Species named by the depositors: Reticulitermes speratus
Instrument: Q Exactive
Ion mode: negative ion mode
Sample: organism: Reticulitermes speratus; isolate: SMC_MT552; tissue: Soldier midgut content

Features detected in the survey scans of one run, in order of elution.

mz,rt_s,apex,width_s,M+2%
469.926,3552,2.5e4,59,-
229.937,3552,2.4e4,64,-
420.985,3552,2.2e4,30,-
495.791,3552,2.1e4,36,-
555.740,3552,2.0e4,23,-
434.893,3552,1.7e4,16,-
280.908,3554,3.2e4,23,-
375.843,3554,3.1e4,66,-
468.015,3554,2.7e4,50,-
545.991,3554,2.7e4,18,-
490.754,3554,1.9e4,18,-
464.029,3554,1.8e4,27,-
351.867,3554,1.7e4,41,-
332.883,3554,1.5e4,23,-
259.927,3557,3.8e4,41,-
503.781,3557,2.8e4,72,-
274.890,3557,2.5e4,25,-
365.884,3557,2.5e4,39,-
438.928,3557,2.4e4,39,-
475.945,3557,2.1e4,16,-
333.939,3557,2.1e4,32,-
362.911,3559,3.8e4,86,-
395.942,3559,2.6e4,16,-
382.058,3559,2.3e4,57,-
265.148,3559,1.6e4,18,-
308.857,3559,1.4e4,27,-
382.000,3561,1.6e4,20,-
496.047,3563,3.9e4,23,-
324.964,3563,2.2e4,34,-
510.186,3563,2.1e4,18,-
443.933,3563,1.9e4,11,-
391.871,3563,1.6e4,14,-
311.973,3565,1.9e4,23,-
339.915,3565,1.5e4,13,-
343.009,3568,1.9e4,14,-
